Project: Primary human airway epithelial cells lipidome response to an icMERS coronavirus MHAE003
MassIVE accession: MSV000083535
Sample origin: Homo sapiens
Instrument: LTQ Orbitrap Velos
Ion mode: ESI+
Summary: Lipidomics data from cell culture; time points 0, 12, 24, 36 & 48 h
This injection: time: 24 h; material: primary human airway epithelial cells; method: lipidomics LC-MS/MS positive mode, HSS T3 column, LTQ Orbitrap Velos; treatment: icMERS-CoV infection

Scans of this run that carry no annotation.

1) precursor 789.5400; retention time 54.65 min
- intense (> 30 %): 604.649
- moderate (5–30 %): 184.032, 603.740
- faint (≤ 5 %): 184.981

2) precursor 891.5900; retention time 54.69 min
- intense (> 30 %): 631.685, 759.688, 760.703
- moderate (5–30 %): 607.556, 758.827, 873.875
- faint (≤ 5 %): 583.469, 746.751, 762.469, 774.847, 849.367, 859.900

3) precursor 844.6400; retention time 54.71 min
- intense (> 30 %): 184.050, 659.672, 759.804, 786.774, 826.715
- moderate (5–30 %): 185.159, 246.154, 577.623, 657.814, 661.797, 758.779, 784.890, 792.879, 827.677

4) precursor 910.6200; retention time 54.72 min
- intense (> 30 %): 716.571, 724.755
- moderate (5–30 %): 308.133, 575.680, 603.674, 605.698, 650.749, 651.747, 785.804, 820.737, 850.888, 851.792, 852.812, 892.871

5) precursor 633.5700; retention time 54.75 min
- intense (> 30 %): 291.241, 292.233, 347.281, 348.327, 349.299, 559.665
- moderate (5–30 %): 249.272, 250.220, 267.258, 268.235, 269.258, 274.345, 293.243, 577.795

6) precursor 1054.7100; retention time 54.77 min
- intense (> 30 %): 1036.804
- moderate (5–30 %): 548.672, 549.707, 550.756, 874.935, 892.566, 1037.580
- faint (≤ 5 %): 498.374, 567.767, 568.630, 712.726, 741.770, 1009.984, 1010.966

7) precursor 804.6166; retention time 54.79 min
- intense (> 30 %): 184.052, 745.566
- moderate (5–30 %): 397.413, 618.817, 619.766, 621.624, 663.768, 786.739
- faint (≤ 5 %): 246.137, 538.616, 549.698, 605.658, 617.645, 746.861

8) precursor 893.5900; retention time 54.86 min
- intense (> 30 %): 633.827, 861.812, 875.721
- moderate (5–30 %): 584.561, 627.714, 631.821, 632.840, 722.845, 748.792, 760.720, 762.864, 817.528, 821.548, 835.796

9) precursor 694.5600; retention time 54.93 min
- intense (> 30 %): 184.073
- moderate (5–30 %): 185.076, 186.077

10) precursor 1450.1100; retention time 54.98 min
- intense (> 30 %): 692.665, 758.647
- moderate (5–30 %): 692.024, 706.699, 772.691, 941.721, 1391.163
- faint (≤ 5 %): 717.692, 759.567, 875.782

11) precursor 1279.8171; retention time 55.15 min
- intense (> 30 %): 988.039, 988.956, 1242.007
- moderate (5–30 %): 347.679, 638.485, 717.651, 742.815, 758.637
- faint (≤ 5 %): 577.775, 1220.022

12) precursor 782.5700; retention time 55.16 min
- intense (> 30 %): 184.108, 722.635, 723.617
- moderate (5–30 %): 598.642, 599.607, 721.686
- faint (≤ 5 %): 185.066, 444.448, 557.677, 597.637, 724.606, 764.768

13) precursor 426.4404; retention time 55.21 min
- intense (> 30 %): 259.206, 408.494, 409.457
- moderate (5–30 %): 242.288, 260.028, 285.326, 326.789, 327.408, 328.313, 353.417, 384.431, 391.436, 396.418, 398.485

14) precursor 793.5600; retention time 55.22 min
- intense (> 30 %): 184.015, 606.669, 608.676
- moderate (5–30 %): 185.006, 607.661, 652.705
- faint (≤ 5 %): 605.701, 609.544, 775.713

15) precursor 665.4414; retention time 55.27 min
- intense (> 30 %): 608.637, 609.536, 647.790
- moderate (5–30 %): 184.175, 371.152, 523.721, 524.613, 553.080, 591.660, 607.772, 629.557, 630.657, 646.832, 648.834

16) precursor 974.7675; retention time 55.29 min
- intense (> 30 %): 439.202, 495.264, 551.327
- moderate (5–30 %): 281.247, 309.277, 368.387, 607.390
- faint (≤ 5 %): 282.250, 310.280, 383.141

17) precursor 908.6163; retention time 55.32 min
- intense (> 30 %): 309.360, 324.246, 542.968, 563.016, 588.909, 589.827, 630.620, 800.009, 823.585, 830.277, 834.605, 848.750, 890.380, 890.997

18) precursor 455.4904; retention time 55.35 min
- intense (> 30 %): 395.435
- moderate (5–30 %): 397.486, 399.090, 420.495, 437.432, 438.483
- faint (≤ 5 %): 203.169, 218.166, 355.429, 396.362

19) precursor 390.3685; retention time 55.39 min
- intense (> 30 %): 292.299, 390.370
- moderate (5–30 %): 95.086, 306.182
- faint (≤ 5 %): 213.984, 222.257, 341.405

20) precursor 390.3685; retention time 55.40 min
- intense (> 30 %): 292.296, 334.319, 354.314, 373.158
- moderate (5–30 %): 124.142, 166.188, 177.141, 194.180, 210.218, 238.242, 293.105, 306.198, 331.333, 333.276

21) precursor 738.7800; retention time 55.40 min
- intense (> 30 %): 146.981, 164.008, 597.484, 679.465
- moderate (5–30 %): 120.966, 184.073, 279.267, 533.490, 555.472, 575.501, 695.460
- faint (≤ 5 %): 185.076, 186.076, 369.388

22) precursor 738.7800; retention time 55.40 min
- intense (> 30 %): 369.440, 370.430, 597.588, 679.614, 695.534
- moderate (5–30 %): 368.447, 371.421
- faint (≤ 5 %): 615.683, 680.605, 720.681

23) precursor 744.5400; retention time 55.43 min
- intense (> 30 %): 603.625
- moderate (5–30 %): 184.076, 601.640, 602.721
- faint (≤ 5 %): 185.078, 604.296

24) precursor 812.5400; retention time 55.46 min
- intense (> 30 %): 184.035, 207.959, 605.611, 627.620, 725.606
- moderate (5–30 %): 185.043, 186.057, 714.659
- faint (≤ 5 %): 645.669, 671.564, 753.670, 794.801

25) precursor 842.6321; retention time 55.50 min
- intense (> 30 %): 184.046, 657.678, 784.693
- moderate (5–30 %): 311.379, 587.761, 655.700, 656.846, 824.815
- faint (≤ 5 %): 504.480, 658.512

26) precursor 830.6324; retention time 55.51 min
- intense (> 30 %): 184.034, 645.656, 771.619
- moderate (5–30 %): 246.140, 575.631, 631.734, 643.817, 644.781, 647.688, 732.712, 743.714, 772.699, 812.848, 813.843

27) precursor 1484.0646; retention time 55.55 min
- intense (> 30 %): 184.073, 601.518
- moderate (5–30 %): 602.520, 1118.344, 1247.132, 1297.255, 1298.854
- faint (≤ 5 %): 322.733, 495.079, 1128.495, 1162.755, 1162.868, 1220.151, 1271.388

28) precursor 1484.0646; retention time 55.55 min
- intense (> 30 %): 601.663, 602.682, 742.646, 743.659
- moderate (5–30 %): 768.851
- faint (≤ 5 %): 716.885, 766.773

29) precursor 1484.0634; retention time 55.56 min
- intense (> 30 %): 184.073, 601.515
- moderate (5–30 %): 946.913, 1260.698, 1297.183, 1298.734
- faint (≤ 5 %): 256.143, 659.592, 831.046, 834.450, 893.945, 1007.275, 1124.737, 1456.534

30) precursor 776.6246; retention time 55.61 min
- intense (> 30 %): 184.073
- moderate (5–30 %): 95.085, 185.076, 186.077, 187.080
- faint (≤ 5 %): 97.101, 109.101, 111.116, 121.101, 123.117, 124.999, 135.116, 591.530
